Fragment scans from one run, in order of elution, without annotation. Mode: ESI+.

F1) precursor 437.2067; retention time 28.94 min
strong (>30%): 303.1215 379.1821
medium (5-30%): 184.0793 135.0784 155.0686 121.0863 185.1328 176.9901 299.2629 339.2141 107.0862 135.0067 143.1035 217.0235 288.0966 63.0318 106.9525 175.0225 304.1201 319.7650 422.9365 123.9868

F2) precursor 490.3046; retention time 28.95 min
strong (>30%): 184.0731 431.2191 104.1071 285.2428
medium (5-30%): 432.2213 146.9837 185.0760 387.1853 286.2460 433.2190 104.0731 166.0685 212.2034 212.9541 228.8969 272.2021 298.3605 285.1884 293.3031 104.0082 206.0338 430.1755

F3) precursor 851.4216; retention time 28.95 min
strong (>30%): 437.1928 438.1966
medium (5-30%): 439.1973
weak (<5%): 440.2043 438.3371 226.9490

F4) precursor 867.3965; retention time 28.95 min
strong (>30%): 453.1673
medium (5-30%): 454.1718 455.1684
weak (<5%): 456.1741 437.1985

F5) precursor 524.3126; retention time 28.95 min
strong (>30%): 339.2888
medium (5-30%): 340.2943 155.0089 352.2816 173.0208 135.1130 383.2714 265.2511 98.9860 184.0732 247.2406 341.2894 385.2725 339.0091 121.1001 120.9673 106.0510 185.0841 358.7290 366.2653 149.1401 198.9754

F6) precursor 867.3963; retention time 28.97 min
strong (>30%): 453.1670
medium (5-30%): 454.1722 455.1700
weak (<5%): 456.1708

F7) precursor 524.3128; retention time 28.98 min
strong (>30%): 339.2896 340.2926 265.2532 155.0091
medium (5-30%): 173.0226 352.2854 135.1165 109.0994 106.0489 95.0862 205.1985 242.0413 82.9206 107.0882 184.0802 353.2920 125.1362 254.2893 277.2371 113.0954 377.7958 383.2643

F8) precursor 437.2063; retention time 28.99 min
strong (>30%): 303.1181
medium (5-30%): 304.1249 155.0647 103.0514 380.1755 435.2427 237.1086 259.0914 270.2834 123.1162 168.0910 199.0006 396.4098 435.6814 146.9798 160.9664 164.9202 169.0448 184.0659 225.0303 337.7000 379.1730

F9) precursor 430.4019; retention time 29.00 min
strong (>30%): 311.2945 119.0859
medium (5-30%): 312.2972 135.0817 133.0650 107.0869
weak (<5%): 109.0994 313.2957 158.9630 359.2451 132.9266 129.0528 111.0445 127.0741 310.0526 203.0654 241.2286 392.3314 74.9740 120.0977 191.1758 195.0048

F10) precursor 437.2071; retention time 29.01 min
strong (>30%): 303.1183 259.0933
medium (5-30%): 175.0488 314.2784 335.1282 157.0660 133.1032 140.9711 186.8926 220.9335 299.2645 344.2456 379.1110 381.1305 153.0206 232.9089 154.0553 169.0512 354.2098 407.1734 165.0913 186.9171

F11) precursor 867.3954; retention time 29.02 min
strong (>30%): 453.1671
medium (5-30%): 454.1697 455.1671
weak (<5%): 456.1765 437.1902

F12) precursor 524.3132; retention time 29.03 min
strong (>30%): 339.2886
medium (5-30%): 155.0094 184.0728 340.2942 353.2898 98.9824 119.0858 173.0228 265.2551 135.1186 352.2811 165.1603 113.0975 280.1147 117.0708 186.1568 419.2487 129.0924 97.0994 169.0125 109.1033 299.0326

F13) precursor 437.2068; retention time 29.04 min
strong (>30%): 303.1187
medium (5-30%): 304.1186 299.2624 167.0290 433.1537 235.0558 403.2473 229.0873 379.1457 155.0587 426.9077 95.0882 235.0321 217.9295 259.0939 268.2841 435.2333 431.1368 90.9752 141.0206 170.0867 199.0034

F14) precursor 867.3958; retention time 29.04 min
strong (>30%): 453.1676 454.1712
medium (5-30%): 455.1688

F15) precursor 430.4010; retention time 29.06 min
strong (>30%): 311.2952
medium (5-30%): 312.2976 119.0853 135.0816
weak (<5%): 107.0860 313.3010 129.0532 133.0643 120.0904

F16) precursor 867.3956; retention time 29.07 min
strong (>30%): 453.1676
medium (5-30%): 454.1696 455.1687

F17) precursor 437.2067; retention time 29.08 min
strong (>30%): 303.1223
medium (5-30%): 299.2532 229.0795 304.1232 109.0974 420.9397 166.0429 199.0483 432.9676 159.0827 278.1052 304.0723 320.1206 149.0212 183.9796 260.1027 397.7013 402.1582 118.0732 155.0661 226.2577 434.8581

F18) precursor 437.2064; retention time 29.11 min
strong (>30%): 303.1198
medium (5-30%): 299.2538 249.0132 285.1114 146.9920 379.7191 435.2045 134.1051 192.1392 237.0472 243.0943 423.3990 119.0837 304.1197 308.8462 349.2212 371.1673 262.0099 286.7620 359.3207 372.2098 321.1422

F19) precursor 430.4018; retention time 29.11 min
strong (>30%): 311.2952
medium (5-30%): 312.2980 119.0856 135.0808 133.0651
weak (<5%): 313.3003 107.0866 120.0889

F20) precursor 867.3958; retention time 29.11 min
strong (>30%): 453.1682
medium (5-30%): 454.1707 455.1685

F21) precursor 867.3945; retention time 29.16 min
strong (>30%): 453.1681
medium (5-30%): 454.1713 455.1686

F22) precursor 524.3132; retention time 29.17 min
strong (>30%): 339.2903 340.2940 155.0122
medium (5-30%): 173.0215 98.9859 184.0738 286.0319 383.2604 480.2160 265.2520 121.0973 341.2964 350.3775 353.2766 106.0492 113.1039 195.0020 192.1364 522.3412 95.0863 213.9971 97.0642

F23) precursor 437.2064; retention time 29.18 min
strong (>30%): 303.1189 299.2631
medium (5-30%): 304.1238 188.1367 144.0253 259.0907 123.0588 175.0750 309.3842 371.7954 414.5072 159.0976 338.6943 139.0748 168.9607 183.0826 306.1302 199.0511 407.9960 435.3535 118.8824 120.0886

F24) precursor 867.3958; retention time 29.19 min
strong (>30%): 453.1675
medium (5-30%): 454.1704 455.1682
weak (<5%): 456.1714

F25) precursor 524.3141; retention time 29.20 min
strong (>30%): 339.2903 155.0106 340.2924
medium (5-30%): 352.2892 173.0226 265.2499 106.0506 184.0744 95.0862 163.1530 266.2535 341.3485 99.0644 137.1310 319.1679 98.9823 330.2771 351.3567 107.0532 272.2053 306.2841 135.1166

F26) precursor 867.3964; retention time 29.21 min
strong (>30%): 453.1674
medium (5-30%): 454.1721 455.1686
weak (<5%): 456.1702

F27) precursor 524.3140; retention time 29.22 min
strong (>30%): 339.2893
medium (5-30%): 155.0097 340.2917 173.0211 265.2549 247.2383 341.3078 184.0754 156.0132 98.9845 260.0643 95.0843 286.9671 352.2864 265.0951 196.0443 112.1164 121.1021 129.1216 109.1020 158.9747 197.0450

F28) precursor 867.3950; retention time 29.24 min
strong (>30%): 453.1672 454.1720
medium (5-30%): 455.1679
weak (<5%): 456.1689

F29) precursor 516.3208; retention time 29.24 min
strong (>30%): 146.9818 311.2577 184.0730 457.2335 104.1066
medium (5-30%): 312.2633 458.2333 164.9878 471.1114 333.2425 147.9893 258.1122 269.0297 325.0983 109.1029 98.9813 181.0278 235.0588 189.9506 219.2095 313.2686 449.2682

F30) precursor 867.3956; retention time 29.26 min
strong (>30%): 453.1666
medium (5-30%): 454.1705 455.1678
weak (<5%): 456.1757 437.1953

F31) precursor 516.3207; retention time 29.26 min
strong (>30%): 146.9828 311.2594 457.2321 104.1077
medium (5-30%): 184.0729 312.2626 458.2347 135.1160 107.0862 124.9961 313.2768 353.0581 261.0208 164.9912 225.0220 333.2416 172.9756
weak (<5%): 99.0782 366.8896 88.0728 109.1048 184.9705

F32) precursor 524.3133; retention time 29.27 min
strong (>30%): 339.2903 340.2904 155.0105
medium (5-30%): 173.0185 265.2554 352.2864 341.2958 88.0386 98.9843 149.1317 106.0515 135.1130 164.0074 306.2903 133.1064 296.0436 161.0975 281.1370 437.2223 104.1096 121.1003 184.0092

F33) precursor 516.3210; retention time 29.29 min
strong (>30%): 146.9817 311.2585
medium (5-30%): 457.2333 184.0711 312.2602 333.2412 458.2320 104.1062 147.9877 95.0843 237.2205 151.1498 459.2386
weak (<5%): 167.1411 121.1038 247.0217 258.1187 311.7211 313.2637 221.1521 135.1454 222.9830

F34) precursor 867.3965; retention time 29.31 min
strong (>30%): 453.1672
medium (5-30%): 454.1692 455.1696
weak (<5%): 456.1678

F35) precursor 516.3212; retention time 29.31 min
strong (>30%): 146.9818 311.2569 457.2312
medium (5-30%): 184.0738 104.1061 458.2344 164.9966 237.2169 312.2635 164.1525 123.1139 147.9848
weak (<5%): 109.1009 313.2647 258.1097 111.1176 169.1364 105.1106 225.0256 240.0961 294.7075 135.0437

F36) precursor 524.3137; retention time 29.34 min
strong (>30%): 339.2901 340.2919
medium (5-30%): 155.0094 98.9834 265.2524 247.2442 173.0202 121.1028 164.0074 342.3103 184.0745 127.0718 153.1263 354.2899 135.1269 187.0230 199.1577 207.1377 257.0313 317.0298 341.3192 88.0411

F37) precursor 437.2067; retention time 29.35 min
strong (>30%): 303.1221
medium (5-30%): 304.1255 184.8866 299.2613 198.0565 135.0829 268.2736 155.0066 426.1889 137.0237 258.0503 159.1377 211.0724 284.9499 377.1660 120.0929 153.0254 169.0487 271.9855 286.2333 121.1015 146.9796

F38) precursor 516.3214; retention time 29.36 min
strong (>30%): 146.9819 457.2303 311.2567 184.0739
medium (5-30%): 312.2579 104.1067 458.2357 147.9851 333.2383 313.2578 459.2474 227.0297 237.2260 251.0437 176.9979 249.0223 311.3069 219.2197 270.0153 105.1123 111.1145 124.9957

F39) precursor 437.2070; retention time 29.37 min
strong (>30%): 303.1205 299.2514
medium (5-30%): 304.1257 259.0982 156.0926 237.0472 243.1001 235.0343 278.0552 245.9010 274.1044 284.2924 105.0692 199.0033 135.0833 123.1183 229.0833 335.1143 401.3091
weak (<5%): 305.1264

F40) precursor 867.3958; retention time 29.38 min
strong (>30%): 453.1671
medium (5-30%): 454.1689 455.1684
weak (<5%): 437.1906

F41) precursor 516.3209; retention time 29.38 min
strong (>30%): 457.2283 184.0729 146.9811 311.2554 104.1079
medium (5-30%): 458.2419 312.2589 209.0127 119.0841 164.9915 333.2403 101.0989 166.9766 135.1152 153.0918 135.9577 144.9548 154.9744 307.0611 211.0088 223.0304 181.0170

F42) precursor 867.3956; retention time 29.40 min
strong (>30%): 453.1668
medium (5-30%): 454.1703 455.1658
weak (<5%): 456.1703 437.1922

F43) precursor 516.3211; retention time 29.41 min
strong (>30%): 184.0733 457.2324 146.9818 104.1072 311.2560
medium (5-30%): 458.2348 258.1118 312.2634 185.0759 123.1161 128.9206 336.2654 459.2487 76.9475 90.9789 199.0313 105.1104 115.0765 144.9549 264.0289 256.1631 308.7061

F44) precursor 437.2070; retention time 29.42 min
strong (>30%): 303.1190 304.1221
medium (5-30%): 119.0877 215.1764 186.0129 259.0965 305.1415 182.1852 126.0229 299.2571 293.7799 95.0843 125.0250 135.0870 158.9647 356.7660 433.7081 108.0904 169.0481 182.0296 285.1077 120.0919

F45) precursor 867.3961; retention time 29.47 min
strong (>30%): 453.1667 454.1705
medium (5-30%): 455.1653
weak (<5%): 456.1712

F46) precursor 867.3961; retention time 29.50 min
strong (>30%): 453.1677
medium (5-30%): 454.1713 455.1700
weak (<5%): 437.1936 456.1712

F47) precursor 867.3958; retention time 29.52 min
strong (>30%): 453.1673
medium (5-30%): 454.1710 455.1685
weak (<5%): 456.1663

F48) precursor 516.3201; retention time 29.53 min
strong (>30%): 184.0733 104.1073 457.2324 146.9810 311.2584
medium (5-30%): 458.2350 121.1015 147.9864 312.2624 185.0765 124.9992 235.0283 413.2239 103.8947 123.1139
weak (<5%): 158.9651 191.0136 193.0275 149.1279 254.0579 412.1145 105.1057

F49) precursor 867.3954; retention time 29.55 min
strong (>30%): 453.1673 454.1706
medium (5-30%): 455.1692
weak (<5%): 456.1680

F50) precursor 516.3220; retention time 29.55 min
strong (>30%): 184.0741 457.2346 104.1074 146.9813 311.2599
medium (5-30%): 458.2376 312.2629 459.2386 335.2624 501.3101 74.0165 208.0199 121.1009 203.9714 223.0097 191.1097 264.8297 265.0336 148.9968 239.9949 264.0732 264.2025

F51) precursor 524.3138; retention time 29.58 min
strong (>30%): 339.2879
medium (5-30%): 173.0196 340.2924 155.0105 352.2856 247.2362 106.0518 139.1076 265.2580 203.1700 266.2584 98.9854 233.1529 150.1444 149.1351 353.2901 186.0752 341.2917 180.2208 182.0939 198.9864 286.0113

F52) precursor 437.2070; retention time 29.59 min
strong (>30%): 303.1204
medium (5-30%): 304.1234 259.0901 268.2604 119.0894 337.1292 135.0805 397.8871 321.1490
weak (<5%): 104.1095 198.0144 238.1289 178.9579 229.0804 254.8664 293.2347 123.9579 125.0160 321.1205 112.0532 128.9883 239.1516

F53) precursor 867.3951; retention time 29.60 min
strong (>30%): 453.1671
medium (5-30%): 454.1714 455.1666
weak (<5%): 456.1726

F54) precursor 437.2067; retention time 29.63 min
strong (>30%): 303.1199
medium (5-30%): 304.1239 259.0950 299.2613 105.0713 435.2733 112.0133 166.0452 187.1182 169.0514 120.0907 134.0780 237.0461 244.0683
weak (<5%): 135.0760 146.9774 205.9739 375.7042 124.9917 337.0937 133.0664 173.0177

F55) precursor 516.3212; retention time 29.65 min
strong (>30%): 457.2335 104.1078 146.9829 458.2353
medium (5-30%): 184.0731 311.2556 105.1111 312.2616 176.9927 457.3062 227.0201 413.2006 459.2404 209.0112 312.8594 335.0345 139.0795 456.2991 219.2118 219.0117 385.0682 441.1094

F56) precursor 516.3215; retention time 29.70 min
strong (>30%): 457.2321 104.1071 146.9820
medium (5-30%): 311.2575 458.2380 105.1090
weak (<5%): 184.0714 237.2217 253.0162 312.2558 337.0569 174.9668 291.0581 438.1993 313.9538 413.2181 333.6637 130.9670 157.1027 105.0672 119.0881 127.1121

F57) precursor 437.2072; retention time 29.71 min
strong (>30%): 303.1224
medium (5-30%): 299.2585 169.0448 305.1187 407.1851 140.0260 260.1086 259.0973 300.2705 352.3598 134.0244 136.0853 167.1334 189.0567 193.9317 268.2648 330.2734 113.0657 120.0929 259.1693 141.0182 199.1660

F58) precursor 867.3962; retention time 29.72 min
strong (>30%): 453.1684 454.1724
medium (5-30%): 455.1717
weak (<5%): 456.1709 437.1945

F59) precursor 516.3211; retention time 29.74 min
strong (>30%): 457.2328 104.1070 311.2568 146.9822
medium (5-30%): 458.2358 184.0713 413.2043
weak (<5%): 312.2686 105.1112 459.2358 176.9923 249.0382 352.1884 162.8003 181.1296 200.9856 219.0168 104.0731 147.9844 213.0442 274.0290 146.9557

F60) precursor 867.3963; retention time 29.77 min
strong (>30%): 453.1667 454.1704
medium (5-30%): 455.1667
weak (<5%): 456.1688 437.1927

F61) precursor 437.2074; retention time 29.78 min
strong (>30%): 303.1212
medium (5-30%): 299.2589 304.1265 119.0862 135.0812 435.2328 159.0825 297.2452 166.0402 175.0433 246.0195 209.0984 157.0636 146.9821 316.2689 319.1250 113.0213 155.0041 196.0832 297.1287 345.2566 107.0161

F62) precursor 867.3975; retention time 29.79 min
strong (>30%): 453.1678
medium (5-30%): 454.1705 455.1670
weak (<5%): 456.1765 437.1916

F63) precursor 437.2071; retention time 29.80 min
strong (>30%): 303.1210
medium (5-30%): 299.2606 304.1263 259.0957 108.0098 144.0228 137.1356 223.1016 287.0747 332.8036 348.8269 159.1151 422.3721 120.0885 123.1146 155.0129 158.9947 161.1049 177.0904 209.1358 343.7990 364.3460

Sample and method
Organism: Homo sapiens
Mass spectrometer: maXis
Clinical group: cystic fibrosis
Material: sputum
Method: maXis instrument, HPLC
Data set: CF sputum HPLC CF v non-CF maxis
Keywords: Cystic Fibrosis
MassIVE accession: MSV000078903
